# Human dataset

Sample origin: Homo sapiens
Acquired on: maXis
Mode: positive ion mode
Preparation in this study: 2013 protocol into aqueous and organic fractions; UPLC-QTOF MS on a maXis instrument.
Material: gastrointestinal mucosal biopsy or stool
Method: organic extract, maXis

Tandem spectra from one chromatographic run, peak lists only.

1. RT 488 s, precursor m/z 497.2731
[497.271,100]
[441.207,40]
[184.068,20]
[185.071,12]
[201.010,12]
[338.298,12]
[258.933,11]
[213.003,10]
[215.082,10]
[184.100,10]

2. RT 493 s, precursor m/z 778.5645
[146.979,100]
[184.072,83]
[723.483,64]
[577.511,56]
[599.495,50]
[387.288,50]
[385.271,34]
[597.488,33]
[392.286,29]
[388.291,24]

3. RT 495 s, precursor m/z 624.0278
[622.023,100]
[540.000,16]
[477.985,6]
[558.009,6]
[393.967,5]
[475.988,4]
[455.982,3]

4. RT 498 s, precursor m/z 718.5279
[577.511,100]
[184.071,92]
[578.515,42]
[579.517,34]
[575.490,16]
[123.115,16]
[308.295,15]
[265.248,15]
[265.275,15]
[313.270,15]

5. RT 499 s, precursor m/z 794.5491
[184.071,100]
[535.428,22]
[341.298,12]
[603.524,11]
[536.432,9]
[185.077,8]
[653.540,8]
[617.501,7]
[277.211,7]
[599.498,7]

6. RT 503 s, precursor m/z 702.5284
[184.070,100]
[339.282,92]
[185.074,17]
[340.286,14]
[364.252,12]
[518.382,11]
[337.268,11]
[517.375,10]
[313.269,10]
[266.277,10]

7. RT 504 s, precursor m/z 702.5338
[184.070,100]
[339.285,80]
[517.378,19]
[340.290,16]
[364.255,16]
[146.980,15]
[313.271,15]
[641.368,14]
[185.074,14]
[279.267,11]

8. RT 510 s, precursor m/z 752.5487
[361.269,100]
[392.286,31]
[362.272,25]
[307.295,17]
[203.177,14]
[294.312,14]
[184.071,13]
[611.533,10]
[119.084,8]
[612.534,7]

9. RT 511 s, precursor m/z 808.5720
[184.071,100]
[146.980,23]
[625.508,16]
[808.571,15]
[749.499,9]
[185.074,8]
[603.525,6]
[626.511,6]
[750.500,6]

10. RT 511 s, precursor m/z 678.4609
[184.071,100]
[676.274,44]
[675.271,31]
[678.460,15]
[185.072,8]
[365.200,8]
[204.091,7]
[104.105,7]
[124.996,7]
[319.184,6]

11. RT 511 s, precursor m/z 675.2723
[675.272,100]
[184.071,79]
[409.166,8]
[264.264,8]
[471.122,6]
[296.125,5]
[510.859,5]
[262.102,5]
[313.267,5]
[313.063,4]

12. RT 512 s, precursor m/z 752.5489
[361.270,100]
[362.273,28]
[392.287,25]
[307.295,19]
[203.176,18]
[294.311,12]
[184.070,10]
[133.099,8]
[611.528,8]
[121.099,8]

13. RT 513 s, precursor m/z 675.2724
[184.071,100]
[675.275,45]
[313.276,21]
[314.276,17]
[471.121,15]
[137.098,14]
[370.191,13]
[133.085,12]
[138.052,12]
[436.204,11]

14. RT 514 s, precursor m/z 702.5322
[184.071,100]
[339.285,80]
[313.269,28]
[340.288,17]
[364.256,16]
[279.268,13]
[266.280,13]
[185.073,10]
[191.175,10]
[247.241,9]

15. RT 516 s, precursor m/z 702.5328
[184.070,100]
[339.283,83]
[339.218,24]
[340.287,18]
[364.257,16]
[321.205,14]
[478.325,14]
[279.266,12]
[313.269,10]
[314.270,10]

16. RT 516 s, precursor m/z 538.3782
[397.361,100]
[398.365,36]
[366.367,16]
[155.007,10]
[399.368,7]
[478.320,7]
[173.020,7]
[216.060,7]
[325.168,7]
[367.375,7]

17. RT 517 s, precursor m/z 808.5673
[184.070,100]
[146.979,74]
[808.567,57]
[625.505,39]
[749.494,35]
[603.523,18]
[750.497,18]
[626.506,18]
[604.526,8]
[627.514,5]

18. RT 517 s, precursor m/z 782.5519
[184.070,100]
[146.979,17]
[782.551,12]
[599.488,8]
[723.479,8]
[577.508,6]
[600.492,4]
[724.480,4]

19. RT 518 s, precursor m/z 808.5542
[184.067,100]
[146.976,99]
[808.552,66]
[625.494,51]
[749.481,46]
[603.512,26]
[626.497,23]
[750.484,19]
[604.514,10]
[627.503,6]

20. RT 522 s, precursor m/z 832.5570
[184.069,100]
[832.563,11]
[146.979,11]
[650.502,9]
[773.492,8]
[649.500,7]
[774.496,7]
[341.298,5]
[185.072,5]
[627.521,4]

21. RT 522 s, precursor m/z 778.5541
[184.069,100]
[146.978,60]
[599.484,45]
[723.471,39]
[387.280,35]
[577.510,26]
[389.293,22]
[385.262,21]
[388.286,18]
[307.290,14]

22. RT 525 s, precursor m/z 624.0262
[622.023,100]
[540.000,12]
[477.984,5]
[558.008,4]
[475.990,3]
[455.980,3]

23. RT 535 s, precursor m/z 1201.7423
[536.502,100]
[162.075,87]
[518.490,46]
[184.072,43]
[324.129,40]
[808.586,33]
[264.269,30]
[537.506,29]
[1201.732,27]
[519.492,25]

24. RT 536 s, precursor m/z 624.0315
[622.029,100]
[540.004,13]
[558.013,5]
[477.988,5]
[331.952,3]

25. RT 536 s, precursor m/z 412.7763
[337.204,100]
[319.193,65]
[184.070,44]
[321.208,39]
[163.014,30]
[338.210,28]
[339.219,28]
[320.192,23]
[323.229,21]
[322.218,16]

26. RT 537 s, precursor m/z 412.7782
[337.201,100]
[319.196,92]
[184.073,52]
[162.944,45]
[339.220,42]
[125.000,38]
[321.215,33]
[338.205,25]
[181.026,22]
[341.233,22]

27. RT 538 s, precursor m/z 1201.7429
[536.502,100]
[162.078,92]
[518.493,69]
[184.073,67]
[537.506,58]
[324.127,55]
[264.271,53]
[506.491,49]
[648.229,37]
[1201.738,32]

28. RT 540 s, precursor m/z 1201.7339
[536.501,100]
[162.075,84]
[648.228,48]
[537.501,44]
[324.132,44]
[184.074,35]
[518.493,29]
[264.269,26]
[163.059,23]
[860.619,20]

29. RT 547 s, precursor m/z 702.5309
[339.283,100]
[184.070,96]
[340.286,24]
[364.254,24]
[313.269,11]
[266.278,11]
[265.245,10]
[561.522,9]
[279.263,8]
[149.129,8]

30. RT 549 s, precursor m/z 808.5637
[184.069,100]
[146.978,66]
[625.503,46]
[808.563,40]
[749.490,32]
[626.505,18]
[603.521,16]
[750.493,14]
[604.520,7]
[751.498,6]

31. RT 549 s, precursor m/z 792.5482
[184.069,100]
[185.072,16]
[186.074,10]
[790.544,5]
[604.523,4]
[187.076,3]

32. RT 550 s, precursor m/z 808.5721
[184.071,100]
[146.980,69]
[808.572,47]
[625.508,40]
[749.499,39]
[603.526,21]
[626.510,20]
[750.502,16]
[604.527,9]
[627.516,5]

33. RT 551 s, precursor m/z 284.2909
[284.290,100]
[210.876,18]
[233.895,14]
[158.151,14]
[130.119,12]
[107.085,12]
[157.099,11]
[145.103,11]
[137.038,10]
[116.977,10]

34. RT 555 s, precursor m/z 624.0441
[622.039,100]
[540.014,14]
[477.995,5]
[558.024,4]
[393.975,4]

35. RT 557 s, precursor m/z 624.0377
[622.035,100]
[540.010,15]
[477.992,5]
[558.021,4]
[393.974,4]
[475.997,4]

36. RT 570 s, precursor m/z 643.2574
[643.257,100]
[184.063,5]
[129.962,5]
[262.243,5]
[352.950,5]
[393.153,5]
[104.102,5]
[166.077,5]
[302.156,5]
[93.064,4]

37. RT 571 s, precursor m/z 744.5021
[603.492,100]
[604.494,51]
[184.060,37]
[605.497,13]
[109.094,5]
[306.258,5]
[267.250,5]
[263.219,5]
[121.091,5]
[341.279,3]

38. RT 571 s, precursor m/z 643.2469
[643.246,100]
[184.065,5]
[391.133,5]
[375.153,4]
[623.277,4]
[224.987,3]
[399.093,3]
[622.267,3]
[637.278,3]
[393.151,3]

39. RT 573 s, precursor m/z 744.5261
[603.512,100]
[604.515,43]
[184.067,38]
[605.518,12]
[337.263,5]
[149.128,4]
[306.268,4]
[109.096,4]
[265.241,4]
[308.283,4]

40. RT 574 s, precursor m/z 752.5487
[361.269,100]
[362.272,31]
[392.286,22]
[184.070,22]
[307.295,16]
[203.178,13]
[294.312,11]
[269.223,8]
[611.531,8]
[393.288,7]

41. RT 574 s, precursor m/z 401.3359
[401.336,100]
[159.116,25]
[383.326,25]
[95.083,19]
[183.114,18]
[365.318,17]
[145.096,17]
[115.962,16]
[117.959,15]
[187.141,13]

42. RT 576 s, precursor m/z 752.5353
[361.263,100]
[392.279,34]
[184.068,23]
[362.266,21]
[307.289,15]
[611.520,12]
[203.173,12]
[294.306,11]
[393.285,8]
[133.097,7]

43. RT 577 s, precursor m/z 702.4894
[339.264,100]
[184.060,74]
[659.236,33]
[313.249,25]
[340.268,25]
[266.264,15]
[660.237,15]
[364.234,14]
[135.106,11]
[279.248,11]

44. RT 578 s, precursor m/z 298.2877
[298.287,100]
[116.098,11]
[102.083,8]
[109.094,4]
[103.082,4]
[170.139,3]
[130.111,3]
[133.065,3]
[156.907,2]
[185.149,2]

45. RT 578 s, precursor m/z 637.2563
[581.198,100]
[393.057,41]
[525.140,40]
[336.999,33]
[582.200,31]
[637.257,27]
[526.142,11]
[583.205,9]
[147.105,8]
[469.084,7]

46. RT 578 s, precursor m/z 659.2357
[659.237,100]
[583.207,3]
[204.071,3]
[526.137,2]
[582.198,2]
[640.263,2]
[527.143,2]
[277.202,2]
[626.159,2]
[138.046,1]

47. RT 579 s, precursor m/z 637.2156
[581.161,100]
[525.106,36]
[393.031,35]
[336.977,34]
[582.164,31]
[637.215,29]
[526.108,10]
[469.051,9]
[147.096,7]
[394.034,6]

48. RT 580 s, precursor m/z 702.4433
[659.194,100]
[660.198,40]
[339.241,22]
[184.047,15]
[661.199,14]
[340.245,6]
[662.200,4]
[313.229,4]
[364.209,4]

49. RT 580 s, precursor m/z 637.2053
[581.150,100]
[525.095,39]
[393.024,39]
[336.970,37]
[582.152,28]
[637.203,28]
[526.098,9]
[147.093,8]
[469.042,7]
[394.026,6]

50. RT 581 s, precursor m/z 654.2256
[581.149,100]
[637.202,82]
[638.203,34]
[582.151,33]
[393.023,26]
[525.094,26]
[336.970,19]
[526.096,9]
[583.155,7]
[469.043,5]

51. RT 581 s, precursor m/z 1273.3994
[637.202,100]
[581.149,35]
[638.206,35]
[582.152,13]
[639.208,8]
[525.093,4]

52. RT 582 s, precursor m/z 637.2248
[581.167,100]
[336.981,44]
[393.035,44]
[525.112,38]
[582.170,31]
[637.222,21]
[526.115,10]
[147.097,10]
[469.056,9]
[394.038,7]

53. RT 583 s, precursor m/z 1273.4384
[637.220,100]
[581.166,52]
[638.222,36]
[525.107,10]
[582.167,9]
[639.225,6]
[184.051,6]
[393.036,5]
[581.251,4]
[526.113,4]

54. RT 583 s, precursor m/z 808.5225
[184.060,100]
[146.971,67]
[625.470,38]
[808.521,37]
[749.451,26]
[626.471,18]
[603.489,15]
[750.454,14]
[604.491,7]
[627.482,5]

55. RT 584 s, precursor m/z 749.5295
[184.060,100]
[361.247,75]
[392.263,23]
[307.274,14]
[362.251,12]
[203.164,11]
[605.498,10]
[269.207,8]
[294.292,8]
[611.494,8]

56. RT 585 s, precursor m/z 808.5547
[184.067,100]
[146.977,80]
[808.555,62]
[625.495,45]
[749.483,44]
[603.514,21]
[750.485,20]
[626.498,17]
[604.516,9]
[627.499,6]

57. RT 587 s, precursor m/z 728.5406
[339.282,100]
[184.068,91]
[337.268,57]
[591.519,25]
[340.286,23]
[587.528,18]
[390.272,15]
[588.555,15]
[362.264,11]
[666.463,9]

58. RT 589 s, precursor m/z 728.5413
[339.283,100]
[184.070,87]
[591.519,45]
[340.285,34]
[390.274,24]
[337.270,20]
[338.271,19]
[307.293,14]
[95.083,14]
[135.115,14]

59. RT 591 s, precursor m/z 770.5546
[184.070,100]
[629.535,44]
[630.541,23]
[627.522,16]
[341.298,15]
[628.523,10]
[194.997,9]
[631.548,8]
[578.512,6]
[267.265,6]

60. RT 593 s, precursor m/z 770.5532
[184.070,100]
[629.537,51]
[630.539,21]
[627.525,17]
[341.298,13]
[631.546,7]
[146.976,5]
[628.525,5]
[195.000,5]
[587.489,4]

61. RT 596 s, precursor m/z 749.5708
[184.070,100]
[361.267,81]
[392.287,32]
[362.270,15]
[307.293,12]
[203.175,12]
[294.310,10]
[605.528,10]
[611.529,9]
[269.221,8]

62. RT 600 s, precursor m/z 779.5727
[184.073,100]
[387.287,60]
[146.980,34]
[599.498,23]
[723.488,21]
[185.077,19]
[577.515,11]
[392.289,10]
[597.485,8]
[385.271,8]

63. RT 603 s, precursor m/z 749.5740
[184.070,100]
[361.268,78]
[392.286,30]
[307.294,14]
[605.529,12]
[294.309,12]
[362.271,11]
[203.177,10]
[121.099,8]
[389.298,7]

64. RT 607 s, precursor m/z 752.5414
[361.265,100]
[362.269,28]
[184.069,28]
[392.283,25]
[307.291,18]
[203.175,15]
[294.308,14]
[611.522,8]
[393.289,6]
[363.270,6]

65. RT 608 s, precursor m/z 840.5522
[184.068,100]
[657.489,32]
[840.549,21]
[781.476,21]
[579.521,20]
[782.480,18]
[653.536,13]
[578.506,12]
[654.546,10]
[580.523,9]

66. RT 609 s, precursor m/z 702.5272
[339.282,100]
[184.069,89]
[340.286,25]
[364.252,21]
[313.266,18]
[279.261,11]
[561.509,10]
[266.278,9]
[562.517,7]
[314.273,7]

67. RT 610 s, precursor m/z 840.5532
[184.069,100]
[781.482,64]
[657.488,47]
[840.553,35]
[782.486,29]
[658.489,25]
[579.523,20]
[653.538,15]
[783.490,13]
[146.977,12]

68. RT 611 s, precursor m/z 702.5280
[339.282,100]
[184.069,59]
[340.285,25]
[313.266,21]
[364.253,17]
[266.279,9]
[561.511,7]
[279.263,7]
[314.272,6]
[155.005,6]

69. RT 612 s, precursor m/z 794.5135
[184.070,100]
[611.451,85]
[735.441,54]
[612.453,34]
[794.513,23]
[736.444,19]
[146.979,12]
[613.461,12]
[185.073,9]
[737.447,8]

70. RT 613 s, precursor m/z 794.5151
[184.070,100]
[611.452,57]
[735.443,33]
[612.454,22]
[736.442,19]
[794.513,16]
[146.978,9]
[613.459,9]
[185.075,8]
[737.445,7]

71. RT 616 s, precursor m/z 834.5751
[184.069,100]
[146.979,32]
[651.518,19]
[834.585,14]
[832.566,14]
[775.511,13]
[649.503,13]
[185.074,12]
[776.519,11]
[629.530,10]

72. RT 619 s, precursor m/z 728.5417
[339.282,100]
[184.070,33]
[337.267,28]
[340.285,25]
[390.270,18]
[591.519,16]
[338.271,13]
[265.250,9]
[587.523,9]
[392.283,9]

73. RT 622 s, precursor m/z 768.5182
[184.065,100]
[629.519,41]
[627.507,16]
[630.521,16]
[341.291,7]
[628.510,7]
[163.142,5]
[185.069,4]
[124.991,4]
[332.282,4]

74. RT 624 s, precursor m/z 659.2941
[659.295,100]
[144.058,11]
[264.259,9]
[126.048,8]
[282.272,6]
[265.262,6]
[184.066,5]
[284.266,4]
[493.235,4]
[163.142,4]

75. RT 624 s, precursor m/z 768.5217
[184.065,100]
[629.523,43]
[627.506,16]
[630.527,16]
[341.290,13]
[146.975,8]
[628.513,6]
[342.294,4]
[389.286,4]
[264.254,4]

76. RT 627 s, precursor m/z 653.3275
[653.327,100]
[264.267,20]
[184.074,14]
[311.138,12]
[367.199,11]
[597.267,10]
[353.194,8]
[447.167,8]
[144.064,6]
[281.121,6]

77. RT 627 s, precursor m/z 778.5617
[184.071,100]
[387.285,45]
[146.980,34]
[723.482,17]
[389.293,16]
[388.290,15]
[185.078,12]
[597.472,12]
[577.512,11]
[575.493,10]

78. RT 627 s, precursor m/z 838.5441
[184.071,100]
[655.481,35]
[579.526,32]
[653.541,21]
[779.476,21]
[838.555,20]
[185.075,16]
[146.978,14]
[656.485,12]
[780.474,11]

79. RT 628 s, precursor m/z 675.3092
[675.309,100]
[184.073,34]
[313.270,29]
[314.266,27]
[264.266,21]
[620.242,21]
[109.103,17]
[139.147,15]
[537.522,15]
[198.039,14]

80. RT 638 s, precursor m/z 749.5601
[184.067,100]
[361.261,55]
[392.278,13]
[307.288,12]
[185.070,7]
[203.173,7]
[362.265,6]
[294.306,6]
[611.516,5]
[171.111,4]

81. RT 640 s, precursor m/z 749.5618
[184.067,100]
[361.262,40]
[392.279,14]
[185.071,9]
[203.171,8]
[362.266,7]
[294.306,7]
[307.288,6]
[611.517,4]
[605.524,4]

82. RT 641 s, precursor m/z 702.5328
[339.286,100]
[184.070,71]
[340.286,25]
[364.256,20]
[313.268,16]
[121.100,13]
[266.283,11]
[279.263,11]
[561.519,11]
[135.115,7]

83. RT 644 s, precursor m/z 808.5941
[184.076,100]
[146.984,51]
[808.592,41]
[625.525,32]
[749.518,29]
[626.528,17]
[603.544,14]
[750.523,14]
[604.543,5]
[627.535,5]

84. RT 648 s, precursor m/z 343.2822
[184.071,100]
[264.264,54]
[124.998,27]
[185.077,23]
[265.274,12]
[144.060,12]
[121.019,9]
[231.040,9]
[104.107,9]
[186.077,9]

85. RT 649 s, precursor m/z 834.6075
[184.076,100]
[146.984,35]
[651.538,32]
[834.607,31]
[775.530,23]
[776.537,14]
[652.543,13]
[629.556,10]
[649.528,7]
[653.555,6]

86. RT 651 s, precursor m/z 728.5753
[339.297,100]
[337.281,72]
[340.300,37]
[184.076,26]
[542.504,26]
[390.283,22]
[591.549,18]
[725.566,16]
[587.553,16]
[666.499,15]

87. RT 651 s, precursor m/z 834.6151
[184.077,100]
[146.985,27]
[834.617,24]
[651.545,21]
[775.541,16]
[185.078,11]
[652.549,10]
[629.562,8]
[776.554,8]
[649.528,7]

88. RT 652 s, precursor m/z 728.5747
[339.296,100]
[337.281,67]
[340.302,28]
[184.078,26]
[338.283,16]
[591.546,15]
[390.285,12]
[121.104,12]
[392.300,12]
[587.548,12]

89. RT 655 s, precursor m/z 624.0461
[622.043,100]
[540.018,15]
[477.998,6]
[558.026,6]
[476.001,4]
[455.997,4]
[393.979,4]
[541.021,4]
[415.981,3]
[331.961,3]

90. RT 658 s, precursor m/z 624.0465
[622.043,100]
[540.019,14]
[478.000,6]
[558.029,4]
[393.979,4]
[476.006,3]
[624.045,3]
[331.961,3]

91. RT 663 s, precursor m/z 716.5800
[184.078,100]
[264.274,34]
[518.503,12]
[252.274,10]
[577.528,8]
[265.277,8]
[536.510,7]
[282.283,4]
[519.502,4]

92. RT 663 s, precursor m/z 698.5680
[339.296,100]
[313.279,26]
[279.274,22]
[364.266,19]
[184.075,16]
[264.272,14]
[247.245,9]
[561.535,7]
[163.151,7]
[308.300,7]

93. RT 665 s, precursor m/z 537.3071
[537.308,100]
[184.071,4]
[292.061,3]
[93.067,3]
[404.221,3]
[165.098,3]
[107.049,3]
[235.160,3]
[174.103,3]
[243.031,3]

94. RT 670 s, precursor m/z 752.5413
[361.265,100]
[184.069,56]
[392.282,29]
[362.267,22]
[203.174,18]
[307.293,18]
[613.535,11]
[294.309,10]
[135.114,10]
[105.067,9]

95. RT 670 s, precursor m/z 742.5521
[184.069,100]
[603.519,27]
[604.524,11]
[683.479,8]
[146.978,5]
[742.553,5]
[185.072,4]

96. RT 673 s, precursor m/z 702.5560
[184.077,100]
[339.296,78]
[340.300,29]
[313.279,23]
[364.266,14]
[266.288,10]
[279.274,9]
[563.549,9]
[265.259,7]
[561.535,7]

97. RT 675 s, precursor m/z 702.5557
[184.077,100]
[339.295,95]
[340.298,29]
[313.281,21]
[364.269,16]
[563.546,12]
[121.103,10]
[279.274,9]
[266.287,9]
[564.553,8]

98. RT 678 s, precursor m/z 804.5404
[184.071,100]
[146.980,16]
[625.511,16]
[749.501,16]
[185.074,8]
[603.526,8]
[801.573,7]
[222.086,5]
[747.486,4]
[604.526,4]

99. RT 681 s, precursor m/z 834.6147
[184.077,100]
[146.985,56]
[834.611,55]
[651.543,52]
[775.538,34]
[652.546,32]
[629.560,23]
[776.546,21]
[649.532,14]
[650.596,11]

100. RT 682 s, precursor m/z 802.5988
[184.077,100]
[185.080,13]
[800.601,12]
[125.003,5]
[603.547,3]

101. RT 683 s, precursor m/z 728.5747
[184.077,100]
[337.281,96]
[339.296,80]
[392.302,21]
[587.550,14]
[340.301,14]
[338.285,12]
[390.284,11]
[591.547,10]
[307.306,9]

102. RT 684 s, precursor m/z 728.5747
[337.282,100]
[339.297,83]
[184.077,76]
[338.284,28]
[340.301,21]
[390.286,21]
[392.301,16]
[587.551,12]
[307.303,12]
[591.546,11]

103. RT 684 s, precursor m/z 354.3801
[354.380,100]
[284.300,49]
[264.270,9]
[184.077,8]
[158.154,7]
[115.069,6]
[105.072,5]
[291.148,5]
[184.203,5]
[158.182,5]

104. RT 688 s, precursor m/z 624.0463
[622.042,100]
[540.016,13]
[477.998,6]
[558.026,5]
[624.046,5]
[476.002,4]
[413.984,3]

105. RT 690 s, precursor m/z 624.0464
[622.043,100]
[540.018,13]
[477.999,4]
[476.002,4]
[393.979,4]
[558.027,3]

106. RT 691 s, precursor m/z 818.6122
[184.076,100]
[185.079,19]
[759.542,18]
[818.615,16]
[635.547,12]
[630.558,12]
[186.082,12]
[629.554,10]
[760.537,9]
[146.984,8]

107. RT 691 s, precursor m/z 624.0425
[622.038,100]
[540.014,13]
[477.995,5]
[393.976,5]
[558.026,4]
[624.041,4]
[475.999,4]
[455.993,4]

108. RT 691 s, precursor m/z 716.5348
[184.076,100]
[577.524,14]
[575.511,11]
[578.529,5]
[576.511,4]

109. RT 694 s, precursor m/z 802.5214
[184.071,100]
[146.978,14]
[185.072,13]
[619.460,11]
[802.519,9]
[743.449,7]
[603.520,5]
[621.459,5]
[620.464,5]
[186.073,5]

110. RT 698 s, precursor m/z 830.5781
[184.078,100]
[645.498,24]
[146.985,24]
[651.544,19]
[775.544,16]
[828.573,11]
[649.529,11]
[629.560,10]
[770.494,9]
[769.495,8]

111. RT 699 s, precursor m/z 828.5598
[184.075,100]
[828.558,62]
[769.485,48]
[645.492,42]
[146.983,40]
[646.498,33]
[770.485,14]
[647.493,14]
[337.277,14]
[185.079,10]

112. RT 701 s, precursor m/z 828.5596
[184.076,100]
[645.494,70]
[146.984,64]
[828.559,59]
[769.487,41]
[646.495,34]
[770.492,27]
[647.503,15]
[337.276,14]
[623.509,12]

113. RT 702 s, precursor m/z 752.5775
[184.078,100]
[361.283,83]
[362.286,22]
[392.301,20]
[185.080,19]
[307.306,16]
[613.570,14]
[203.185,14]
[612.548,9]
[611.553,8]

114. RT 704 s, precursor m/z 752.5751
[184.077,100]
[361.281,60]
[362.285,15]
[392.301,15]
[185.080,13]
[307.306,9]
[613.569,9]
[203.184,8]
[294.322,8]
[363.294,7]

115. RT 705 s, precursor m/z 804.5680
[184.077,100]
[146.985,25]
[621.497,19]
[804.567,14]
[745.493,11]
[622.500,6]
[599.513,6]
[185.080,6]
[746.497,4]
[623.507,4]

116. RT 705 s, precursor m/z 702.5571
[339.296,100]
[184.076,46]
[340.300,29]
[313.277,23]
[563.550,16]
[364.270,15]
[266.289,14]
[279.275,14]
[265.259,11]
[561.532,10]

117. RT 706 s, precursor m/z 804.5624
[184.076,100]
[146.984,29]
[621.493,23]
[804.560,20]
[745.485,19]
[622.497,13]
[599.509,10]
[746.491,8]
[600.515,7]
[185.078,5]

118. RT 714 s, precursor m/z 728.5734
[184.078,100]
[337.282,50]
[339.296,26]
[338.285,13]
[392.300,9]
[340.299,8]
[146.985,7]
[185.081,6]
[587.544,5]
[390.285,4]
